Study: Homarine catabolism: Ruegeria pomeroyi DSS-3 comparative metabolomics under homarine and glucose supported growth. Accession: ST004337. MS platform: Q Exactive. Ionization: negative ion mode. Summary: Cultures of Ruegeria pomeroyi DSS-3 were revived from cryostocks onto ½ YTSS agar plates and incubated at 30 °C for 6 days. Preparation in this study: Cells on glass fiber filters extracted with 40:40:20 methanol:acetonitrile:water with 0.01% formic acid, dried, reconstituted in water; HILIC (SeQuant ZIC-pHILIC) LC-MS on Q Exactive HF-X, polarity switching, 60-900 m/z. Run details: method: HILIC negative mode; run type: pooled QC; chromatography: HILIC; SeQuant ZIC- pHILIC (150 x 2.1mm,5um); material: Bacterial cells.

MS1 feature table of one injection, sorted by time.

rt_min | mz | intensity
7.94 | 120.0555 | 5.9e5
7.94 | 130.0399 | 5.5e5
7.94 | 157.0509 | 5.2e5
7.94 | 134.0348 | 5.1e5
7.94 | 147.0665 | 4.8e5
7.94 | 148.0505 | 4.5e5
7.97 | 252.8838 | 1.3e6
7.99 | 107.0350 | 1.4e6
7.99 | 61.9870 | 9.7e5
7.99 | 132.0556 | 9.6e5
7.99 | 109.0395 | 8.0e5
7.99 | 83.0238 | 7.7e5
7.99 | 121.0507 | 6.6e5
7.99 | 82.0398 | 5.1e5
7.99 | 145.0509 | 4.7e5
8.00 | 96.9761 | 4.1e5
8.02 | 95.9789 | 5.9e5
8.04 | 96.9761 | 4.3e5
8.12 | 330.8612 | 4.6e5
8.13 | 95.9788 | 6.3e5
8.16 | 332.8590 | 5.0e5
8.17 | 61.9870 | 6.9e5
8.24 | 107.0350 | 1.3e6
8.24 | 132.0556 | 7.6e5
8.24 | 121.0508 | 4.3e5
8.24 | 145.0509 | 4.1e5
8.28 | 106.0398 | 3.1e6
8.28 | 107.0350 | 1.4e6
8.28 | 132.0555 | 1.2e6
8.28 | 145.0509 | 4.7e5
8.28 | 131.0351 | 4.7e5
8.28 | 171.0666 | 4.6e5
8.28 | 133.0508 | 4.6e5
8.28 | 118.0398 | 4.4e5
8.28 | 121.0507 | 4.4e5
8.29 | 172.9570 | 1.1e6
8.30 | 154.9463 | 4.4e5
8.30 | 61.9870 | 1.4e6
8.31 | 107.0350 | 1.3e6
8.31 | 132.0555 | 6.1e5
8.31 | 109.0394 | 6.1e5
8.31 | 121.0507 | 6.1e5
8.31 | 82.0397 | 4.2e5
8.32 | 96.9761 | 4.2e5
8.41 | 61.9870 | 6.1e5
8.52 | 83.0238 | 4.4e5
8.55 | 80.9155 | 4.3e5
8.63 | 75.0075 | 4.9e5
8.66 | 61.9870 | 6.5e5
8.72 | 61.9870 | 8.2e5
8.76 | 83.0238 | 5.0e5
8.77 | 153.0385 | 8.2e5
8.81 | 61.9870 | 9.0e5
9.07 | 83.0238 | 4.3e5
9.10 | 94.9238 | 4.7e5
9.19 | 94.9238 | 4.8e5
9.29 | 94.9238 | 4.8e5
9.38 | 94.9238 | 5.2e5
9.39 | 61.9870 | 1.4e6
9.40 | 70.9448 | 5.9e5
9.41 | 94.9238 | 5.2e5
9.50 | 141.0658 | 5.6e5
9.50 | 159.0765 | 4.8e6
9.51 | 72.9418 | 4.7e5
9.53 | 96.9685 | 3.9e6
9.53 | 92.9267 | 7.7e5
9.56 | 94.9238 | 5.2e5
9.64 | 94.9238 | 5.2e5
9.68 | 167.0201 | 5.9e5
9.68 | 94.9238 | 5.1e5
9.69 | 330.9187 | 4.6e5
9.73 | 107.0350 | 5.9e5
9.73 | 160.8410 | 5.4e5
9.73 | 245.1139 | 8.4e5
9.76 | 94.9238 | 5.0e5
9.84 | 83.0238 | 4.1e5
9.86 | 160.0605 | 2.7e6
9.86 | 142.0499 | 5.6e5
9.86 | 132.8667 | 4.7e5
9.88 | 215.0321 | 5.3e5
9.91 | 208.9340 | 3.2e6
9.94 | 286.9118 | 7.1e5
10.01 | 83.0238 | 5.4e5
10.02 | 61.9870 | 8.3e5
10.04 | 166.0534 | 4.9e5
10.10 | 61.9870 | 7.7e5
10.15 | 61.9870 | 8.2e5
10.17 | 61.9870 | 8.2e5
10.22 | 128.0313 | 8.4e5
10.23 | 61.9870 | 7.6e5
10.26 | 81.0445 | 4.9e5
10.27 | 61.9870 | 7.7e5
10.29 | 61.9870 | 7.8e5
10.30 | 61.9870 | 7.9e5
10.31 | 107.0350 | 6.7e5
10.31 | 109.0394 | 4.6e5
10.36 | 154.9463 | 1.5e6
10.42 | 310.9018 | 4.3e5
10.43 | 232.9242 | 8.2e5
10.43 | 61.9870 | 8.0e5
10.43 | 95.9788 | 7.0e5
10.44 | 172.9570 | 4.6e6
10.44 | 154.9463 | 1.5e6
10.47 | 61.9870 | 7.3e5
10.50 | 83.0238 | 4.2e5
10.53 | 173.9566 | 4.7e5
10.54 | 61.9870 | 7.2e5
10.63 | 96.9761 | 4.8e5
10.66 | 107.0350 | 5.3e5
10.66 | 83.0238 | 4.6e5
10.73 | 142.0498 | 6.9e5
10.79 | 61.9870 | 7.2e5
10.85 | 134.8935 | 8.3e5
10.85 | 107.0350 | 7.6e5
10.85 | 208.9339 | 4.9e5
10.88 | 165.0183 | 2.1e6
10.88 | 121.0283 | 8.3e5
10.91 | 75.0075 | 4.6e5
10.98 | 75.0075 | 4.3e5
10.99 | 127.0501 | 4.8e5
11.00 | 145.0607 | 6.7e6
11.00 | 127.0501 | 5.4e5
11.01 | 319.0268 | 5.9e5
11.03 | 83.0238 | 5.0e5
11.06 | 81.0445 | 4.7e5
11.08 | 351.0407 | 9.8e5
11.08 | 75.0075 | 4.4e5
11.13 | 81.0445 | 5.1e5
11.14 | 117.9274 | 7.9e5
11.14 | 96.9761 | 4.9e5
11.15 | 107.0350 | 7.4e5
11.25 | 81.0445 | 4.7e5
11.25 | 96.9761 | 4.2e5
11.27 | 75.0075 | 4.4e5
11.29 | 96.9761 | 4.4e5
11.31 | 95.9788 | 6.7e5
11.32 | 320.0108 | 4.8e5
11.33 | 109.0394 | 6.6e5
11.35 | 75.0074 | 5.0e5
11.37 | 61.9870 | 8.9e5
11.37 | 81.0445 | 5.4e5
11.37 | 96.9761 | 4.3e5
11.42 | 81.0445 | 5.8e5
11.42 | 65.0132 | 4.1e5
11.43 | 106.0398 | 3.5e6
11.43 | 107.0350 | 1.2e6
11.43 | 109.0394 | 1.0e6
11.43 | 83.0238 | 9.4e5
11.43 | 91.0289 | 4.7e5
11.45 | 61.9951 | 3.7e6
11.46 | 146.0447 | 6.5e7
11.46 | 94.9793 | 1.3e7
11.46 | 128.0341 | 8.2e6
11.46 | 102.0547 | 7.8e6
11.46 | 183.9699 | 1.8e6
11.46 | 76.9687 | 1.5e6
11.46 | 315.0808 | 1.0e6
11.46 | 96.9761 | 4.6e5
11.47 | 201.9806 | 5.5e5
11.48 | 168.0268 | 7.8e5
11.49 | 245.9707 | 1.9e6
11.49 | 62.9960 | 2.8e6
11.49 | 75.0075 | 5.5e5
11.50 | 132.0555 | 6.3e5
11.54 | 96.9761 | 4.8e5
11.54 | 99.9245 | 4.4e5
11.57 | 192.9106 | 5.7e5
11.58 | 194.9051 | 1.1e7
11.59 | 75.0075 | 4.2e5
11.59 | 96.9761 | 4.4e5
11.61 | 195.9051 | 1.7e6
11.61 | 196.9027 | 5.1e5
11.61 | 99.9245 | 4.4e5
11.61 | 61.9870 | 9.8e5
11.61 | 95.9788 | 7.4e5
11.62 | 107.0353 | 5.9e5
11.63 | 114.9333 | 4.5e5
11.64 | 116.9273 | 1.0e7
11.64 | 117.9274 | 1.2e6
11.72 | 96.9761 | 4.7e5
11.74 | 172.9570 | 2.5e6
11.74 | 272.8830 | 1.2e6
11.74 | 154.9463 | 7.9e5
11.74 | 99.9245 | 4.2e5
11.74 | 114.9328 | 5.8e5
11.77 | 109.0394 | 5.4e5
11.81 | 132.0291 | 5.4e5
11.85 | 353.1489 | 1.9e6
11.87 | 109.0394 | 6.3e5
11.91 | 61.9870 | 9.1e5
11.92 | 61.9870 | 1.1e6
11.93 | 132.0291 | 1.0e6
11.93 | 109.0394 | 4.6e5
11.97 | 61.9870 | 1.1e6
11.97 | 109.0394 | 5.4e5
12.01 | 109.0394 | 6.2e5
12.03 | 61.9870 | 1.2e6
12.05 | 109.0394 | 6.1e5
12.05 | 96.9761 | 4.5e5
12.06 | 61.9870 | 1.4e6
